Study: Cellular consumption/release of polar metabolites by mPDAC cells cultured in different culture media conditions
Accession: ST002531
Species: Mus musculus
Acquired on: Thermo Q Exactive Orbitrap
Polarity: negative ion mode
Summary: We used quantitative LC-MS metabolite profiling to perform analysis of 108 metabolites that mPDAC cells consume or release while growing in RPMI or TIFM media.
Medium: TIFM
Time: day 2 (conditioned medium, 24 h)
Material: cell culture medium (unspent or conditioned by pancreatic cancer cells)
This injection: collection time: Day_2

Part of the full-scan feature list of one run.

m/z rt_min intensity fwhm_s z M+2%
221.156 6.62 2.1e4 11 - -
201.115 6.62 2.1e4 29 - -
136.108 6.64 9.8e4 15 - -
304.055 6.64 6.3e4 12 - -
91.032 6.64 2.7e4 12 - -
91.041 6.64 2.6e4 29 - -
128.998 6.64 2.5e4 33 - -
140.720 6.64 2.2e4 8 - -
166.083 6.66 8.4e4 20 - -
334.060 6.66 7.5e4 12 - -
134.083 6.66 5.0e4 12 - -
247.070 6.66 4.5e4 12 - -
129.020 6.66 3.9e4 55 - -
351.059 6.66 2.8e4 17 - -
127.898 6.66 2.2e4 20 - -
152.003 6.68 1.6e5 25 - -
169.100 6.68 8.9e4 49 - -
244.966 6.68 3.4e4 50 - -
423.920 6.68 3.1e4 5 - -
270.067 6.68 2.7e4 18 - -
275.937 6.68 2.5e4 15 - -
104.004 6.68 2.4e4 19 - -
340.050 6.68 2.4e4 12 - -
132.031 6.68 2.1e4 19 - -
76.971 6.70 1.6e5 23 - -
330.072 6.70 1.3e5 14 - -
276.934 6.70 9.0e4 45 - -
384.156 6.70 4.6e4 12 - -
388.144 6.70 3.3e4 12 - -
865.162 6.70 2.2e4 32 - -
406.138 6.70 2.0e4 7 - -
139.020 6.72 9.1e4 18 - -
184.969 6.72 2.8e4 48 - -
166.995 6.72 2.5e4 34 - -
188.907 6.72 2.2e4 23 - -
139.027 6.74 3.8e4 21 - -
300.873 6.74 2.1e4 13 - -
553.677 6.76 2.3e4 7 - -
131.036 6.78 4.5e4 29 - -
138.972 6.78 3.1e4 49 - -
74.025 6.78 2.3e4 30 - -
290.896 6.78 2.3e4 14 - -
116.036 6.79 1.2e5 25 1 -
128.031 6.79 8.8e4 7 - -
396.119 6.79 2.7e4 17 - -
163.063 6.79 2.1e4 30 - -
126.906 6.81 1.7e5 21 - -
128.030 6.81 4.9e4 11 - -
191.033 6.81 4.0e4 20 - -
253.021 6.81 3.3e4 26 - -
115.005 6.81 3.0e4 23 - -
175.043 6.81 2.9e4 12 - -
289.058 6.81 2.7e4 14 - -
153.062 6.83 4.7e4 17 - -
423.951 6.83 3.7e4 8 - -
310.904 6.83 3.1e4 24 - -
175.063 6.83 2.3e4 17 - -
307.087 6.83 2.3e4 15 - -
330.999 6.85 6.3e4 19 - -
278.090 6.85 6.1e4 20 - -
411.093 6.85 5.7e4 23 - -
113.025 6.85 3.6e4 19 - -
244.034 6.85 3.5e4 21 - -
283.107 6.85 3.3e4 24 - -
399.989 6.85 2.3e4 17 - -
225.066 6.87 4.8e4 20 - -
185.078 6.87 3.9e4 24 - -
233.926 6.87 2.1e4 18 - -
358.041 6.89 8.2e4 17 - -
377.051 6.89 4.7e4 18 - -
128.031 6.91 1.5e5 13 - -
187.044 6.91 1.0e5 4 - -
247.065 6.91 6.3e4 7 - -
140.084 6.91 5.5e4 31 - -
162.078 6.91 2.8e4 26 - -
157.052 6.91 2.1e4 43 - -
188.038 6.91 2.1e4 14 - -
299.071 6.93 2.5e4 17 - -
133.058 6.95 6.4e4 17 - -
304.978 6.97 8.1e4 24 - -
159.480 6.97 4.0e4 8 - -
637.909 6.97 3.2e4 11 - -
128.054 6.97 3.0e4 32 - -
76.971 6.99 1.2e5 10 - -
423.936 6.99 3.5e4 17 - -
159.541 6.99 2.3e4 12 - -
332.862 6.99 2.2e4 15 - -
227.131 6.99 2.1e4 30 - -
192.913 7.01 1.1e5 74 - -
131.046 7.01 2.6e4 10 - -
116.026 7.01 2.0e4 42 - -
140.920 7.03 2.3e4 18 - -
366.987 7.03 2.3e4 30 - -
865.189 7.03 2.1e4 11 - -
159.483 7.05 5.9e4 21 - -
380.981 7.05 4.3e4 36 - -
217.036 7.05 2.4e4 19 - -
128.044 7.07 1.2e5 5 - -
339.203 7.07 2.5e4 26 - -
195.053 7.09 4.3e4 20 - -
385.997 7.09 2.1e4 15 - -
128.006 7.09 2.0e4 5 - -
128.048 7.11 9.4e4 13 - -
228.972 7.11 5.7e4 33 - -
125.901 7.11 2.9e4 25 - -
250.041 7.11 2.8e4 11 - -
255.983 7.11 2.7e4 21 - -
127.998 7.11 2.7e4 17 - -
195.028 7.11 2.5e4 25 - -
133.925 7.11 2.1e4 42 - -
128.049 7.13 1.4e5 11 - -
128.022 7.13 1.3e5 11 - -
227.962 7.13 1.0e5 24 - -
133.067 7.13 6.5e4 14 - -
133.038 7.13 6.2e4 13 - -
159.486 7.13 5.9e4 17 - -
115.034 7.13 3.9e4 23 - -
115.921 7.13 3.1e4 11 - -
406.956 7.13 2.6e4 20 - -
165.602 7.13 2.3e4 34 - -
242.963 7.13 2.3e4 46 - -
160.028 7.15 1.9e5 29 - -
128.042 7.15 1.8e5 17 - -
304.000 7.15 1.6e5 31 - -
328.978 7.15 1.2e5 33 - -
128.052 7.15 7.6e4 13 - -
133.040 7.15 5.2e4 13 - -
133.045 7.15 4.5e4 25 - -
128.015 7.15 3.7e4 29 - -
243.083 7.15 3.5e4 16 - -
381.978 7.15 3.3e4 30 - -
121.005 7.15 3.2e4 11 - -
662.393 7.15 2.9e4 31 - -
351.863 7.15 2.9e4 31 - -
265.150 7.15 2.8e4 15 - -
216.296 7.15 2.2e4 50 - -
97.521 7.15 2.1e4 24 - -
379.981 7.17 2.3e5 35 - -
129.033 7.17 1.6e5 17 - -
267.113 7.17 1.4e5 19 - -
279.062 7.17 1.2e5 17 - -
349.128 7.17 1.1e5 14 - -
284.079 7.17 1.1e5 15 - -
134.050 7.17 8.7e4 17 - -
304.008 7.17 6.0e4 31 - -
115.005 7.17 4.0e4 11 - -
361.970 7.17 4.0e4 18 - -
405.978 7.17 2.6e4 14 - -
209.961 7.17 2.1e4 6 - -
135.057 7.19 1.3e5 19 - -
308.019 7.19 1.2e5 35 1 -
196.905 7.19 7.6e4 77 - -
423.959 7.19 5.4e4 10 - -
354.145 7.19 5.3e4 16 - -
123.990 7.19 2.5e4 12 - -
271.333 7.19 2.1e4 8 - -
384.522 7.19 2.1e4 18 - -
256.743 7.19 2.0e4 39 - -
150.018 7.21 1.2e5 23 - -
232.979 7.21 5.7e4 23 - -
306.017 7.21 5.1e4 13 - -
190.011 7.21 4.7e4 24 - -
553.738 7.21 4.1e4 7 - -
123.298 7.21 4.0e4 30 - -
865.175 7.21 3.6e4 14 - -
523.374 7.21 3.4e4 25 - -
159.544 7.21 3.0e4 14 - -
350.360 7.21 3.0e4 6 - -
371.124 7.21 2.9e4 8 - -
137.988 7.21 2.7e4 33 - -
137.993 7.21 2.6e4 20 - -
250.851 7.21 2.4e4 19 - -
192.245 7.21 2.2e4 26 - -
301.904 7.21 2.2e4 30 - -
133.058 7.23 1.7e5 20 - -
384.998 7.23 1.1e5 36 - -
128.045 7.23 5.7e4 14 - -
155.035 7.23 5.5e4 23 - -
128.018 7.23 5.0e4 17 - -
637.935 7.23 4.7e4 10 - -
212.019 7.23 4.0e4 21 - -
85.005 7.23 3.3e4 12 - -
133.033 7.23 2.8e4 7 - -
469.733 7.23 2.7e4 23 - -
85.200 7.23 2.6e4 11 - -
98.789 7.23 2.3e4 7 - -
409.949 7.23 2.1e4 8 - -
287.175 7.23 2.0e4 33 - -
288.086 7.25 8.7e4 13 - -
201.115 7.25 8.7e4 24 - -
309.016 7.25 6.8e4 37 - -
133.062 7.25 5.6e4 15 - -
261.093 7.25 3.4e4 13 - -
218.006 7.25 3.3e4 17 - -
137.025 7.25 3.2e4 39 - -
98.801 7.25 2.6e4 16 - -
85.189 7.25 2.4e4 14 - -
174.042 7.25 2.3e4 24 - -
115.961 7.25 2.3e4 18 - -
237.872 7.25 2.1e4 10 - -
